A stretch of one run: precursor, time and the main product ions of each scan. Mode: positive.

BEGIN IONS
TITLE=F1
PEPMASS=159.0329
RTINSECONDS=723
54.986 42
54.991 83
72.044 87
98.973 520
98.977 999
98.980 566
159.032 296
END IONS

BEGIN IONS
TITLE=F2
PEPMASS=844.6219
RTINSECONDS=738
786.608 108
796.578 108
796.626 167
844.611 999
844.624 551
END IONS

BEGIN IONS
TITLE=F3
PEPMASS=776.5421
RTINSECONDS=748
164.001 56
752.547 175
752.566 175
776.541 999
776.549 531
END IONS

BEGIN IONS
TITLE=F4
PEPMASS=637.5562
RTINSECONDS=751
337.272 356
602.510 496
602.530 286
637.554 999
637.565 929
END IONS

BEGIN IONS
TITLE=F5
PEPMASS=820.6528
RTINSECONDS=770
762.572 339
762.591 732
762.611 779
820.644 999
820.656 995
END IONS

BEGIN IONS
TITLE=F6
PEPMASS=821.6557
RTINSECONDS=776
762.614 123
763.574 494
763.582 410
763.598 537
763.605 573
763.625 490
763.644 203
821.648 844
821.660 999
821.668 752
END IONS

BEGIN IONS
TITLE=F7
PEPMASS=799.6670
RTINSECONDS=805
125.000 27
799.658 999
799.670 978
799.678 574
END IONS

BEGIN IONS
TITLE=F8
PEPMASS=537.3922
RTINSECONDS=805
281.046 128
282.047 128
504.103 170
520.138 170
520.151 211
537.392 999
END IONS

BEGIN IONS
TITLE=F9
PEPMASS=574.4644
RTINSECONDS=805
59.060 33
59.064 103
574.468 999
END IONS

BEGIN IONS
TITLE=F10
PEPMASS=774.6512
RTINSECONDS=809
774.440 87
774.523 87
774.574 178
774.594 178
774.602 360
774.613 625
774.633 999
774.645 725
774.657 782
774.668 678
774.676 491
774.684 317
774.696 226
774.704 135
774.727 87
775.026 43
END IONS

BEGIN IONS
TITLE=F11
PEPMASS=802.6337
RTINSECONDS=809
802.488 157
802.560 157
802.576 259
802.584 157
802.600 578
802.608 740
802.616 791
802.628 999
802.641 847
802.648 684
802.656 421
802.664 264
802.672 309
802.689 259
802.705 157
802.833 51
802.953 51
END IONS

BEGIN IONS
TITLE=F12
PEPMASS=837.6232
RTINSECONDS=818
837.503 100
837.560 155
837.576 509
837.609 575
837.617 529
837.629 999
837.638 535
837.650 624
837.658 370
837.670 569
837.678 509
837.691 355
837.703 305
837.719 265
838.112 100
END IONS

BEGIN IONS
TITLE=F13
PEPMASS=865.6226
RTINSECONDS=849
809.645 297
809.661 514
835.660 224
865.613 984
865.626 999
END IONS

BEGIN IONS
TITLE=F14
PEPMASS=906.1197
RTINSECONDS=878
905.696 445
905.721 554
905.730 445
905.789 217
906.108 217
906.121 445
906.134 771
906.146 999
906.155 999
906.181 445
906.189 445
906.257 445
906.619 554
END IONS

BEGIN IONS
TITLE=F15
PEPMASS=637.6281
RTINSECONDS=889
619.618 853
619.625 999
619.636 637
637.621 686
637.631 713
END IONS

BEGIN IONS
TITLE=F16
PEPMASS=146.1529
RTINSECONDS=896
56.085 51
57.073 51
58.067 51
59.053 51
72.083 51
84.996 51
86.096 263
86.100 103
87.048 51
88.050 51
100.109 51
104.105 51
105.000 51
129.089 51
146.152 839
146.155 999
END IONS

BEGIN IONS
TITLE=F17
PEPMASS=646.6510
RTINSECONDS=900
628.644 56
646.643 999
646.657 759
END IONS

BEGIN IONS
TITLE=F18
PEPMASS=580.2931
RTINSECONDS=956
301.130 263
301.138 737
301.145 896
302.131 263
302.141 633
302.146 999
580.293 737
580.300 737
END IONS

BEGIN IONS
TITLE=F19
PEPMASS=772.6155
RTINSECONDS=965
417.276 48
772.612 841
772.624 999
END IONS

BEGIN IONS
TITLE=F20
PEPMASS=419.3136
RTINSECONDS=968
127.146 186
275.153 93
275.167 226
283.119 93
293.170 133
401.159 93
419.313 999
419.318 586
END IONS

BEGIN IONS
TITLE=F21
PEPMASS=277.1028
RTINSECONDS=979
59.061 36
217.046 72
218.992 72
218.996 112
277.099 739
277.106 999
END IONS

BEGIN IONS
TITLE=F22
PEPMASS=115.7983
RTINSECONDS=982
72.084 56
74.099 999
END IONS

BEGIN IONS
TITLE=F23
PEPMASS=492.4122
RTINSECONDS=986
102.126 573
102.129 999
429.211 70
434.230 70
448.864 70
492.414 678
END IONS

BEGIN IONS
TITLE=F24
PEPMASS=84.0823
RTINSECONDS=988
57.075 40
84.080 709
84.082 999
84.086 334
END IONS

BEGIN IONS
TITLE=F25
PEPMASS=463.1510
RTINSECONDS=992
179.022 217
430.077 356
446.114 643
446.129 496
446.135 572
463.146 859
463.155 999
END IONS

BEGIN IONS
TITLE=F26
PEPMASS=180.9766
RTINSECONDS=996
122.971 695
122.975 500
139.993 695
139.996 597
163.972 304
163.993 304
164.004 304
180.976 999
END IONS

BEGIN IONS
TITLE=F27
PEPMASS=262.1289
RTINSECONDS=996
59.061 39
105.029 39
114.054 39
130.080 39
138.970 39
142.035 39
185.084 39
200.088 39
203.029 39
206.080 39
209.126 39
220.097 39
226.056 39
243.950 39
262.127 676
262.132 999
END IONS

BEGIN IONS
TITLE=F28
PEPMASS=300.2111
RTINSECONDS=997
89.056 75
133.086 75
177.108 75
242.037 75
283.165 229
283.172 999
283.182 616
283.186 270
283.284 38
300.211 308
END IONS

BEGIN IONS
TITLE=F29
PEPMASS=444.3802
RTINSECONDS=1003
59.063 226
185.119 226
427.366 413
427.372 639
427.384 773
444.377 999
END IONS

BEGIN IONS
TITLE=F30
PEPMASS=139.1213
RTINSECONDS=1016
56.051 42
81.039 42
81.075 85
83.057 42
97.074 85
97.077 132
97.988 42
104.983 42
110.953 42
120.970 42
120.984 42
121.091 42
139.120 608
139.124 999
END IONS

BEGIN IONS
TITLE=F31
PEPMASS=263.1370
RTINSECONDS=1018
104.993 803
132.134 803
263.140 999
END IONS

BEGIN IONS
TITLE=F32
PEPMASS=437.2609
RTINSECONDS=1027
377.123 211
377.200 122
437.263 999
END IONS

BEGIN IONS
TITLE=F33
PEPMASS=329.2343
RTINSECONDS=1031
98.984 383
174.988 383
176.982 233
250.996 308
252.986 308
252.995 534
329.234 999
END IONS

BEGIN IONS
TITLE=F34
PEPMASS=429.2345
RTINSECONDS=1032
429.082 217
429.123 182
429.202 217
429.219 496
429.234 747
429.240 894
429.246 859
429.266 643
429.275 608
429.281 999
429.287 678
429.304 182
429.325 182
429.377 182
END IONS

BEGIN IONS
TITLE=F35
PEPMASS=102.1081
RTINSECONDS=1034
58.068 193
60.049 999
60.084 675
74.098 425
74.100 402
74.104 161
END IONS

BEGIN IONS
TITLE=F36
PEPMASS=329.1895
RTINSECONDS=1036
98.984 333
174.988 333
174.992 999
174.997 333
176.982 252
250.994 252
252.994 496
END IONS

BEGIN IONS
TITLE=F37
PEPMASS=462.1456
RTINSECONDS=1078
341.007 126
341.018 167
429.079 208
429.088 249
429.093 290
429.099 208
445.112 999
445.121 918
445.127 542
445.136 457
445.145 290
462.141 795
462.147 877
END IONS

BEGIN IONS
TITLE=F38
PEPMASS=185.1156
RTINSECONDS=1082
58.067 49
84.078 98
84.081 250
109.101 98
126.089 98
143.079 98
185.117 999
END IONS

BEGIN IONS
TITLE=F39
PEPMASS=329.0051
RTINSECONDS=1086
98.983 113
98.986 113
174.991 281
174.995 226
176.982 86
176.991 168
250.998 196
251.002 168
252.989 309
253.003 168
329.005 999
END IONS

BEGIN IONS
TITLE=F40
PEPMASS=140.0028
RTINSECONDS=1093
54.988 145
54.995 93
58.071 93
96.999 47
98.974 714
98.978 999
99.092 145
END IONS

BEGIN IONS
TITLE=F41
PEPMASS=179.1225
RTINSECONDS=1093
58.066 35
72.047 70
119.047 70
120.058 105
120.985 70
179.120 573
179.126 999
END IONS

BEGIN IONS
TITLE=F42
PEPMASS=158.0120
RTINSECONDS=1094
98.970 348
98.977 950
98.981 450
98.985 201
158.011 999
END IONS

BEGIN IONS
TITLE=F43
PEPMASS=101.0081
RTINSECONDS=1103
58.064 244
59.063 999
60.044 244
73.069 244
82.997 244
END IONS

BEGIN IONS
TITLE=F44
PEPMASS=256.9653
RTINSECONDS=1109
98.984 109
173.120 109
187.144 109
196.911 109
196.925 109
201.169 109
215.134 109
240.149 445
240.163 163
256.965 999
END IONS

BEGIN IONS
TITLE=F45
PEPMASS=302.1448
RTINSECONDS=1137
172.938 89
200.969 89
242.958 89
285.172 89
285.201 89
285.220 178
285.263 89
302.146 999
END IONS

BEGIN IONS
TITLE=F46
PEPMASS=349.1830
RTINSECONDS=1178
348.975 372
348.986 581
348.991 999
348.996 465
349.007 279
349.049 186
349.054 511
349.067 418
349.170 372
349.181 953
349.191 813
349.199 418
349.213 372
349.279 186
349.289 186
END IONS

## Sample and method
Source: Homo sapiens
Preparation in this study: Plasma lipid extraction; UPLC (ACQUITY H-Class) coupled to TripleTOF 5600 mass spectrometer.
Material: plasma
Dataset: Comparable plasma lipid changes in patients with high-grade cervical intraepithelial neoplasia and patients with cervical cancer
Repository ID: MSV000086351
